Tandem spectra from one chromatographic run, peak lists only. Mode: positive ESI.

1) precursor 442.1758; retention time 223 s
       m/z        int
   86.0982         10
   95.0874          5
  107.0875          4
  306.1353          4
  335.2374          6
  353.2476         16
  354.2507          5
  371.2579         16
  372.2616          5
  389.2702         11
  426.1442         10
  427.1528        100
  428.1563         32
  429.1601          4
  442.1762         58

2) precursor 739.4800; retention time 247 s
       m/z        int
  135.1170          5
  147.1170         15
  163.0752          9
  193.1226         35
  239.1794          6
  267.1738         16
  268.1772          4
  285.1842        100
  286.1876         22
  287.1990          5
  313.1790         27
  314.1822          6
  315.1945          6
  331.1898         55
  332.1931         14
  333.2057          6
  355.2626          8
  373.2736          5

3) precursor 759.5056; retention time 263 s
       m/z        int
  145.1013          4
  159.1168          6
  199.1483          4
  213.1639          7
  245.1534          6
  319.2416          5
  337.2522          7
  355.2630        100
  356.2663         27
  373.2736         40
  374.2771         11

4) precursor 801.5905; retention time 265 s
       m/z        int
  147.1169          4
  159.1167          7
  161.1326          4
  199.1484          4
  213.1641          7
  245.1534          6
  319.2416          5
  337.2521          8
  355.2631        100
  356.2665         33
  357.2730          6
  373.2737         38
  374.2770         13

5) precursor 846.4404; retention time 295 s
       m/z        int
  107.0856          4
  119.0857        100
  120.0889         10
  135.0806         29
  281.1377          4
  415.2115         11

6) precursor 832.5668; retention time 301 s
       m/z        int
   62.0605         26
  155.0104          5
  268.2630          6
  299.2573        100
  300.2606         20
  379.2243          5
  422.2668         20
  423.2696          5
  440.2774         25
  441.2808          6

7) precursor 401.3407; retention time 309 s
       m/z        int
   69.0702         25
   81.0701         52
   85.0285         56
   95.0855         55
  107.0856         36
  109.1013         43
  119.0857         21
  120.0658         33
  121.1014         30
  133.1014         24
  135.1169         27
  145.1034         23
  147.1170         32
  159.1168         31
  161.1323         28
  173.1323         20
  383.3317        100
  384.3378         35

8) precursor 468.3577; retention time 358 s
       m/z        int
  104.1081          1
  155.0126          1
  184.0735          1
  186.0652         12
  187.0717          2
  305.2803          9
  306.2839          2
  428.3730          1
  468.3576        100

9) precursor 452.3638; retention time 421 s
       m/z        int
   50.0772          2
   57.0342          4
  186.0673         12
  187.0388         10
  452.3630        100

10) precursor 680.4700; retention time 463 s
       m/z        int
   57.0704         15
  142.9387         21
  327.0823          8
  383.1413         25
  439.2039         43
  440.2162         14
  495.1977          6
  495.2660        100
  496.2711         27
  551.3298         42
  552.3330         19
  553.3432          4
  607.3914         34
  608.3931         15
  663.4485         19
  664.4676          5

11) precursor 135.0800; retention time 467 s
       m/z        int
   55.9349          7
   70.9420          4
   72.9373          5
   90.0007          9
   91.0005        100
   94.8997          4
   99.0060          6
  100.0058         83
  109.0112          5
  111.9683          8
  121.9568         24
  122.9647          6
  128.9509          5

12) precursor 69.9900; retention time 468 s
       m/z        int
   55.9349         19
   56.9652        100
   57.9352         18
   59.9307          8
   67.5102         19

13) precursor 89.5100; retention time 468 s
       m/z        int
   55.9348          4
   57.9352          6
   72.9373         47
   77.9988          7
   87.0040        100
   88.0041         43

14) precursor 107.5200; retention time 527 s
       m/z        int
   67.0298          5
   67.0549          5
   67.9352         36
   72.9379          5
   81.0342          5
   85.0068         10
   86.0064        100
   88.0042         10
   95.0116         22
   97.0091         25

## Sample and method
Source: Mus musculus
Mass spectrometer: Q Exactive
Material: feces
Genotype: Ldlr knockout
Method: RPLC positive mode Q Exactive
Health: healthy
Medium: high-fat diet
Treatment: air (control)
Time: age 11 weeks
Project: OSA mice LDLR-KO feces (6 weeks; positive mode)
